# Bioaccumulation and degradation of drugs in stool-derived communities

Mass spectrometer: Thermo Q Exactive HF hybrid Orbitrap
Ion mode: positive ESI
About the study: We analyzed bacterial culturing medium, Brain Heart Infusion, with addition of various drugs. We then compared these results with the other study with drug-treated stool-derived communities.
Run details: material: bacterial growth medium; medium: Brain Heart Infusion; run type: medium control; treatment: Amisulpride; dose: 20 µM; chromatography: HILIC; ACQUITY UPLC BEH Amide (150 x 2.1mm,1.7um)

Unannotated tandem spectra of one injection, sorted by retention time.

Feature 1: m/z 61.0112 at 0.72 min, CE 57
strong (>30%): 61.011
weak (<5%): 55.862

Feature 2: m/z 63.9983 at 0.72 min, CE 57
strong (>30%): 63.998
medium (5-30%): 59.967

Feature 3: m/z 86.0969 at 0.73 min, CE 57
strong (>30%): 69.034
medium (5-30%): 68.050 69.071 86.097

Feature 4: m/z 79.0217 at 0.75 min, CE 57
strong (>30%): 63.998 79.022
medium (5-30%): 61.011 62.019
weak (<5%): 62.990

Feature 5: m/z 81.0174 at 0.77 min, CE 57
strong (>30%): 65.994 81.017
medium (5-30%): 63.007 64.015
weak (<5%): 64.986

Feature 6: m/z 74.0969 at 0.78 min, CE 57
strong (>30%): 74.097
weak (<5%): 56.050 57.070

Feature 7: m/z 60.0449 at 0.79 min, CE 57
strong (>30%): 60.045
weak (<5%): 60.081

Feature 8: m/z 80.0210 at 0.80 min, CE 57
strong (>30%): 62.015 63.998 64.998 65.002 80.021
medium (5-30%): 62.011 63.018 63.022
weak (<5%): 62.990

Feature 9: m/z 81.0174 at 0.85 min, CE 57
strong (>30%): 65.994 81.017
medium (5-30%): 63.007 64.015
weak (<5%): 64.986

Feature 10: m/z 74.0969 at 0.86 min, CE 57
strong (>30%): 74.097
weak (<5%): 56.050 57.070

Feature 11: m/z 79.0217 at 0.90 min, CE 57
strong (>30%): 63.998 79.022
medium (5-30%): 61.011 62.019
weak (<5%): 62.991

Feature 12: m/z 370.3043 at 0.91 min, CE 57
strong (>30%): 242.048
medium (5-30%): 112.112 196.007 214.017
weak (<5%): 66.047 84.081 121.052 132.008 147.032

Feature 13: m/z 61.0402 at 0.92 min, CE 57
strong (>30%): 61.040
weak (<5%): 61.011

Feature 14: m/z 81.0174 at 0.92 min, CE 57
strong (>30%): 65.994 81.018
medium (5-30%): 63.007 64.015
weak (<5%): 64.986

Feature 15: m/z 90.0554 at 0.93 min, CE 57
strong (>30%): 69.765 72.938 84.718 90.055

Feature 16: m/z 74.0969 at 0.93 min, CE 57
strong (>30%): 74.097
weak (<5%): 56.050 57.034 57.070

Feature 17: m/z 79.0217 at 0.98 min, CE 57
strong (>30%): 63.998 79.022
medium (5-30%): 61.011 62.019
weak (<5%): 62.990

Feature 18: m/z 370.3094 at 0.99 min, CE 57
strong (>30%): 242.048
medium (5-30%): 112.112 196.006 214.017
weak (<5%): 66.047 84.081

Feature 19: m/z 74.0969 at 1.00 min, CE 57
strong (>30%): 74.097
weak (<5%): 56.050 57.034 57.070

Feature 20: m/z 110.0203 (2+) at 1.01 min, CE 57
strong (>30%): 87.004
medium (5-30%): 59.778 70.900 72.938 74.295 82.066 86.999 90.948 96.010 113.964 128.439 131.975 139.771 211.928

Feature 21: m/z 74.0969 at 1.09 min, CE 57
strong (>30%): 74.097
weak (<5%): 56.050 57.034 57.070

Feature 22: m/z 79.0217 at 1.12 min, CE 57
strong (>30%): 63.998 79.022
medium (5-30%): 61.011 62.019
weak (<5%): 62.990

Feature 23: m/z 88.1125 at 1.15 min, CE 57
strong (>30%): 88.113
medium (5-30%): 70.066
weak (<5%): 56.017 60.081 64.902 84.971

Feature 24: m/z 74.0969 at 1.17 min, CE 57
strong (>30%): 74.097
weak (<5%): 56.050 57.071

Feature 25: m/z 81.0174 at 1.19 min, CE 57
strong (>30%): 65.994 81.018
medium (5-30%): 63.007 64.015
weak (<5%): 64.986

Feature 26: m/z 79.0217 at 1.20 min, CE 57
strong (>30%): 63.998 79.022
medium (5-30%): 61.011 62.019
weak (<5%): 62.991

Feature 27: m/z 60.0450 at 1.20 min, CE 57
strong (>30%): 60.045
weak (<5%): 53.934

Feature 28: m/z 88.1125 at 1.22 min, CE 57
strong (>30%): 88.113
medium (5-30%): 70.066
weak (<5%): 54.303 60.628

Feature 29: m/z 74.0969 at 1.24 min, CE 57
strong (>30%): 74.097
weak (<5%): 56.014 56.050 57.070

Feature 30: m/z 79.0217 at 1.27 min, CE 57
strong (>30%): 63.998 79.022
medium (5-30%): 61.011 62.019
weak (<5%): 62.990

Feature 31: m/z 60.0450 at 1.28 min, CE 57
strong (>30%): 60.045
weak (<5%): 54.922 57.893

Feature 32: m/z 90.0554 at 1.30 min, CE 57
strong (>30%): 72.081 77.058 87.004 90.056

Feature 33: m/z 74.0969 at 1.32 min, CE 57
strong (>30%): 74.097
weak (<5%): 56.050 57.034 57.070

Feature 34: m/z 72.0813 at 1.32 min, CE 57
strong (>30%): 55.055 57.058 72.081
medium (5-30%): 53.039 56.050

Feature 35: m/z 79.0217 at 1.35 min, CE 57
strong (>30%): 63.998 79.022
medium (5-30%): 61.011 62.019
weak (<5%): 62.991

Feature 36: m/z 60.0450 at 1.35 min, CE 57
strong (>30%): 60.045
weak (<5%): 60.081

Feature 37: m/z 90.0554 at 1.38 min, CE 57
strong (>30%): 57.262 72.772 90.056

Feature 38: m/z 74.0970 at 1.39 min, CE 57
strong (>30%): 74.097
weak (<5%): 56.050 57.034 57.070

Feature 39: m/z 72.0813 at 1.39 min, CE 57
strong (>30%): 55.055 57.058 72.081
medium (5-30%): 53.039 56.050

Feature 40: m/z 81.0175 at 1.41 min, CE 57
strong (>30%): 65.994 81.018
medium (5-30%): 63.007 64.015
weak (<5%): 64.986

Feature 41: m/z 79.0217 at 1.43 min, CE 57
strong (>30%): 63.998 79.022
medium (5-30%): 61.011 62.019
weak (<5%): 62.990

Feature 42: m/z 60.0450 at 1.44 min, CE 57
strong (>30%): 60.045
weak (<5%): 52.967

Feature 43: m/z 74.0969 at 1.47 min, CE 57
strong (>30%): 74.097
medium (5-30%): 58.066 59.074
weak (<5%): 56.050 57.070

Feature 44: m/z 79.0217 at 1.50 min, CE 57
strong (>30%): 63.998 79.022
medium (5-30%): 61.011 62.019
weak (<5%): 62.990

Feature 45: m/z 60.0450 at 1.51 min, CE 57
strong (>30%): 60.045
weak (<5%): 52.942

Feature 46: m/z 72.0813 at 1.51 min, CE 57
strong (>30%): 55.055 57.058 72.081
medium (5-30%): 56.050
weak (<5%): 53.039

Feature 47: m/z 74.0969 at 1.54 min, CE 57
strong (>30%): 74.097
weak (<5%): 56.050 57.070 58.066 59.074

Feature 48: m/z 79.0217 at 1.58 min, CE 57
strong (>30%): 63.998 79.022
medium (5-30%): 61.011 62.019
weak (<5%): 62.990

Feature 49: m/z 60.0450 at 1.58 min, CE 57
strong (>30%): 60.045
weak (<5%): 60.081

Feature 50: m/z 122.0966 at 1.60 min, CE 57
strong (>30%): 105.070
medium (5-30%): 79.055 95.049 103.055 122.097
weak (<5%): 53.039 105.045

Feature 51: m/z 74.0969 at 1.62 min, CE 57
strong (>30%): 74.097
weak (<5%): 56.050 57.034 57.071 58.066 66.913

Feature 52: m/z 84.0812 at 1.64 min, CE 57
strong (>30%): 56.050 84.081
medium (5-30%): 67.055
weak (<5%): 52.936 57.070

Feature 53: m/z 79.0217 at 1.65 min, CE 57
strong (>30%): 63.998 79.022
medium (5-30%): 61.011 62.019
weak (<5%): 62.991

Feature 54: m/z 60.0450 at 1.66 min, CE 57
strong (>30%): 60.045
medium (5-30%): 60.081

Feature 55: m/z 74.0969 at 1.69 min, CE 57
strong (>30%): 74.097
medium (5-30%): 57.070
weak (<5%): 56.050

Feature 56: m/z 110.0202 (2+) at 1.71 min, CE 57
strong (>30%): 87.005 113.964 131.975
medium (5-30%): 55.030 55.786 59.268 65.039 68.466 70.542 82.040 82.065 90.948 96.010

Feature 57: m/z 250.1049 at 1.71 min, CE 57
strong (>30%): 114.066
weak (<5%): 86.072 207.992

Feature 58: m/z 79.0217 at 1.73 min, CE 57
strong (>30%): 63.998 79.022
medium (5-30%): 61.011 62.019
weak (<5%): 62.990

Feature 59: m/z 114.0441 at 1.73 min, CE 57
strong (>30%): 86.072
medium (5-30%): 72.045 104.082 114.043

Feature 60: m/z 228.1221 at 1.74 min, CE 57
strong (>30%): 114.066 115.070
weak (<5%): 86.072

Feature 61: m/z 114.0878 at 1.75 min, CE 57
strong (>30%): 86.072
medium (5-30%): 72.045 84.000 104.082 114.091

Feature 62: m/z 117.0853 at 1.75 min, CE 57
strong (>30%): 117.085
medium (5-30%): 89.090
weak (<5%): 61.999 71.069 75.064 75.100 107.101

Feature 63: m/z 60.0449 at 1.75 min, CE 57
strong (>30%): 60.045
medium (5-30%): 60.064 60.081

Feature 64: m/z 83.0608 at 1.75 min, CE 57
strong (>30%): 83.061
medium (5-30%): 56.050
weak (<5%): 55.055

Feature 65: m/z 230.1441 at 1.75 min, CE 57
strong (>30%): 114.066 117.085
medium (5-30%): 230.143
weak (<5%): 70.066 81.034 86.061 97.029 98.061 148.088 182.082 184.095 194.081 212.091

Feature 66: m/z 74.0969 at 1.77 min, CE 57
strong (>30%): 74.097
weak (<5%): 52.969 56.050 57.070

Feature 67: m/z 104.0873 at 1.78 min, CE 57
strong (>30%): 60.081
medium (5-30%): 58.066
weak (<5%): 59.073

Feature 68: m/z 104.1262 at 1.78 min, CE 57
strong (>30%): 60.081
medium (5-30%): 58.066 59.074

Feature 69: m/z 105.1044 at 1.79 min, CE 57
strong (>30%): 60.081 61.085
medium (5-30%): 58.066 59.069

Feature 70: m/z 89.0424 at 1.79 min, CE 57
strong (>30%): 61.011 89.042
weak (<5%): 72.938 87.005

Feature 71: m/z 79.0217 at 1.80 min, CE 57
strong (>30%): 63.998 79.022
medium (5-30%): 61.011 62.019
weak (<5%): 62.991

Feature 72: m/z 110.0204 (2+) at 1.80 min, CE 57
strong (>30%): 87.005 113.964
medium (5-30%): 58.933 60.331 61.666 80.794 96.010 130.060 131.975

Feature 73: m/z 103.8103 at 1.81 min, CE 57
strong (>30%): 60.081
medium (5-30%): 58.066 59.074

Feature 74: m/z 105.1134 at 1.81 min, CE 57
strong (>30%): 105.111
medium (5-30%): 60.081 61.085
weak (<5%): 58.066 59.069

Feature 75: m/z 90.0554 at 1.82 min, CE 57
strong (>30%): 66.110 72.081 90.056

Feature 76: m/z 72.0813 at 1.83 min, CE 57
strong (>30%): 72.081
medium (5-30%): 55.055 57.058
weak (<5%): 53.039 56.050

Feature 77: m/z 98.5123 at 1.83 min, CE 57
strong (>30%): 56.943 72.938 90.948
medium (5-30%): 55.935 79.055 87.004

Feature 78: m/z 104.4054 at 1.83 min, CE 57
strong (>30%): 60.081
medium (5-30%): 58.066
weak (<5%): 59.074

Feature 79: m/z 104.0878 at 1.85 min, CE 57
strong (>30%): 60.081
medium (5-30%): 58.066
weak (<5%): 59.074

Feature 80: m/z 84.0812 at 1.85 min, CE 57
strong (>30%): 84.081
medium (5-30%): 56.050
weak (<5%): 55.055 64.943 67.055

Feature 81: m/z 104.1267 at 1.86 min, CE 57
strong (>30%): 60.081
medium (5-30%): 58.066
weak (<5%): 59.074

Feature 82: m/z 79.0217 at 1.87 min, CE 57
strong (>30%): 63.998 79.022
medium (5-30%): 61.011 62.019
weak (<5%): 62.991

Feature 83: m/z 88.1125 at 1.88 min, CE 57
strong (>30%): 53.039 71.050 88.112
medium (5-30%): 70.066

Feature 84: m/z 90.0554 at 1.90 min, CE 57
strong (>30%): 72.081 90.056
medium (5-30%): 53.938

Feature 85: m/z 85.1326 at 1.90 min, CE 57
strong (>30%): 62.088 63.074 68.050

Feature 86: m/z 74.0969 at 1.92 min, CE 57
strong (>30%): 74.097
weak (<5%): 56.050 57.034 57.071

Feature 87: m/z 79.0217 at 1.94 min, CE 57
strong (>30%): 63.998 79.022
medium (5-30%): 61.011 62.019
weak (<5%): 62.990

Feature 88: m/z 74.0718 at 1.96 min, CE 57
strong (>30%): 57.045 74.072

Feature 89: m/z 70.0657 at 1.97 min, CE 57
strong (>30%): 70.066
weak (<5%): 68.050

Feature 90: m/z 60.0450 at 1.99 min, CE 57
strong (>30%): 60.045 60.064
medium (5-30%): 60.058

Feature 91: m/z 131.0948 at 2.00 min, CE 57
strong (>30%): 70.066 71.069
medium (5-30%): 113.091
weak (<5%): 72.053
